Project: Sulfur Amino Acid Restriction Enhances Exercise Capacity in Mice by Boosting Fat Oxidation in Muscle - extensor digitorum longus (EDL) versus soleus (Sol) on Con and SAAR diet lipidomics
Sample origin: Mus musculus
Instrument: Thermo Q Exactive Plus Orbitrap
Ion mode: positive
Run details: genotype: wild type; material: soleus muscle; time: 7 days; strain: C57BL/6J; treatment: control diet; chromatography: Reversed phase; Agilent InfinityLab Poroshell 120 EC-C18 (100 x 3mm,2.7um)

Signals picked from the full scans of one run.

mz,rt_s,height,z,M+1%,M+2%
428.373,527,7.0e6,1,28,4
287.237,532,3.5e6,1,22,2
438.378,532,1.7e6,1,26,2
327.229,532,1.1e6,1,20,-
454.389,538,2.7e6,1,29,4
394.352,541,9.0e5,1,21,-
554.176,542,3.9e6,1,52,31
371.101,542,2.3e6,1,23,17
540.447,542,8.6e5,1,28,5
303.231,550,1.1e6,1,24,-
496.421,550,1.0e6,1,28,4
524.371,551,8.9e6,1,30,5
546.353,553,7.7e5,1,30,-
353.341,557,2.1e6,1,24,3
697.645,557,8.4e5,1,43,11
269.099,560,1.5e6,1,17,4
717.614,561,4.2e6,1,48,13
739.595,561,1.2e6,1,47,11
452.394,561,9.6e5,1,25,-
285.221,570,9.4e5,1,21,-
309.182,570,8.3e5,1,20,-
304.227,570,7.0e5,1,26,-
256.263,572,1.0e6,1,17,-
313.216,573,1.2e6,1,22,-
451.303,576,7.5e5,1,26,-
305.247,576,6.9e5,1,21,-
429.321,578,6.7e5,1,28,-
287.236,582,8.5e5,1,24,-
628.194,586,4.0e6,1,58,38
282.279,589,2.1e6,1,18,-
699.603,592,1.4e6,1,49,-
768.754,599,8.2e6,1,47,12
754.738,599,4.2e6,1,50,13
739.702,599,2.5e6,1,47,13
782.770,599,2.5e6,1,54,13
798.764,599,8.3e5,1,45,-
681.649,600,8.0e7,1,48,12
780.754,600,4.8e6,1,51,-
777.717,600,1.5e6,1,46,12
726.707,600,1.0e6,1,46,10
705.634,600,9.0e5,1,19,-
763.702,600,8.7e5,1,47,11
625.586,602,1.1e6,1,35,6
701.618,605,2.2e8,1,49,15
723.599,605,3.1e7,1,50,12
683.607,605,2.6e6,1,50,10
665.596,605,2.6e6,1,52,12
800.722,606,2.0e7,1,56,25
788.722,606,1.7e7,1,56,15
774.707,606,1.2e7,1,48,13
818.733,606,3.8e6,1,46,15
384.325,606,1.5e6,1,32,5
718.644,606,1.4e6,1,50,15
739.573,606,9.4e5,1,50,12
732.660,606,7.5e5,1,59,16
746.675,607,1.2e7,1,50,14
759.670,607,5.0e6,1,48,12
783.671,607,2.4e6,1,57,16
797.686,607,1.8e6,1,58,19
790.701,607,1.3e6,1,55,19
760.691,607,1.2e6,1,56,16
846.728,607,9.6e5,1,55,19
860.743,607,7.8e5,1,55,22
265.252,613,2.8e6,1,19,2
283.262,613,1.9e6,1,20,-
325.309,613,1.8e6,1,23,-
365.302,614,2.2e6,1,20,-
395.387,617,1.4e6,1,26,-
860.665,622,6.9e5,1,49,13
699.603,623,1.5e6,1,46,-
428.336,626,9.6e5,1,24,-
816.639,627,8.4e5,1,48,12
702.213,633,3.1e6,1,62,38
568.191,633,1.1e6,1,38,22
709.680,634,9.9e5,1,46,12
772.613,634,9.9e5,1,39,12
284.294,636,8.3e5,1,19,-
729.649,640,4.6e6,1,51,13
816.754,640,8.8e5,1,50,12
751.631,640,6.6e5,1,42,14
728.587,642,9.5e5,1,42,10
341.304,649,1.8e6,1,23,-
310.310,650,3.1e6,1,21,2
381.297,650,2.2e6,1,22,-
359.315,650,1.6e6,1,22,-
684.561,650,9.6e5,1,37,9
332.292,652,7.1e5,1,23,-
401.340,654,8.8e5,1,25,-
344.115,657,9.0e5,1,18,34
640.535,659,9.0e5,1,37,8
596.509,669,7.9e5,1,35,8
537.878,670,2.1e6,1,19,-
597.936,670,1.6e6,1,20,-
336.325,671,1.5e6,1,25,-
776.231,679,2.0e6,1,72,47
552.483,679,7.4e5,1,30,-
360.325,681,1.9e6,1,20,-
437.434,683,8.8e5,1,29,-
642.210,684,1.0e6,1,49,31
391.284,689,8.6e7,1,26,4
413.265,689,1.3e7,1,26,3
478.388,689,1.1e7,1,32,6
436.341,689,6.0e6,1,26,4
279.158,689,5.1e6,1,16,-
803.542,689,4.7e6,1,50,14
798.586,689,3.3e6,1,48,14
492.404,689,2.1e6,1,36,6
429.239,689,6.9e5,1,25,-
490.388,690,9.2e6,1,33,5
464.373,690,6.9e6,1,30,5
450.357,690,8.7e5,1,25,-
371.315,694,1.4e6,1,24,-
383.399,713,6.9e5,1,29,-
338.341,714,8.3e7,1,24,3
360.323,714,1.3e7,1,24,3
675.675,714,9.4e6,1,49,12
321.314,714,2.2e6,1,26,3
697.657,714,1.7e6,1,48,12
437.446,714,7.1e5,1,27,-
850.250,724,1.5e6,1,77,58
783.671,724,1.2e6,1,49,13
797.687,724,9.1e5,1,53,14
585.240,726,1.0e6,1,24,-
637.623,733,3.5e6,1,44,9
724.728,733,8.7e5,1,44,12
716.228,734,8.8e5,1,52,33
657.592,738,1.9e7,1,47,11
679.574,738,1.6e6,1,45,10
702.647,738,1.6e6,1,45,12
758.713,738,1.5e6,1,54,14
715.645,738,1.0e6,1,43,11
639.581,738,9.5e5,1,46,14
744.697,740,5.0e6,1,52,12
756.696,740,3.2e6,1,56,-
730.681,740,2.7e6,1,52,14
366.372,741,1.6e6,1,24,-
701.561,745,6.4e5,1,41,8
388.356,747,2.8e6,1,27,3
419.315,748,7.0e5,1,27,-
663.639,755,1.0e6,1,44,-
704.521,755,6.4e5,1,38,9
683.608,761,5.0e6,1,50,-
782.712,761,6.7e5,1,50,-
770.712,763,1.6e6,1,50,-
719.569,764,1.2e6,1,40,8
766.558,765,7.2e5,1,41,9
924.269,767,7.6e5,1,87,62
340.357,771,1.4e6,1,22,-
778.537,774,8.9e6,1,50,-
904.590,774,1.1e6,1,54,17
800.519,774,8.7e5,1,46,-
730.537,775,2.6e6,1,44,12
828.553,775,1.1e6,1,56,16
754.537,777,1.0e6,1,42,-
366.372,778,1.6e6,1,24,-
712.469,780,6.7e5,1,45,12
836.542,782,2.2e6,1,50,14
738.743,785,2.8e6,1,49,13
782.770,785,9.8e5,1,61,16
754.739,785,6.7e5,1,49,-
665.655,787,2.9e7,1,46,10
752.759,787,5.5e6,1,53,13
764.759,787,3.3e6,1,53,-
766.775,787,1.9e6,1,55,15
723.707,787,1.4e6,1,41,10
761.723,787,1.0e6,1,50,12
710.711,787,7.7e5,1,53,12
703.573,788,2.4e7,1,44,10
613.270,788,3.4e6,1,25,5
725.555,788,2.7e6,1,42,10
826.534,788,1.5e6,1,54,-
804.552,789,1.5e7,1,52,14
756.552,791,4.3e6,-,-,-
830.732,791,1.0e6,1,56,19
685.623,792,1.1e8,1,49,13
772.727,792,2.0e7,1,56,15
784.727,792,1.4e7,1,55,-
707.604,792,1.1e7,1,49,11
730.680,792,8.5e6,1,50,13
786.743,792,6.6e6,1,59,15
667.611,792,5.4e6,1,47,12
702.647,792,5.0e6,1,46,11
743.676,792,4.4e6,1,51,13
767.676,792,2.4e6,1,49,14
781.691,792,2.0e6,1,52,12
384.325,792,9.1e5,1,26,-
844.748,792,8.0e5,1,59,21
816.717,792,6.6e5,1,53,-
531.407,795,1.9e7,1,34,6
758.712,795,8.4e6,1,54,16
802.738,795,3.0e6,1,57,17
630.511,795,1.4e6,1,40,-
632.527,795,1.0e6,1,36,9
706.536,796,8.9e6,1,43,10
553.389,796,2.7e6,1,34,6
618.511,796,2.6e6,1,39,9
604.496,796,9.7e5,1,36,-
728.519,796,7.7e5,1,47,-
757.556,798,2.0e6,-,-,-
421.284,799,8.8e5,1,26,-
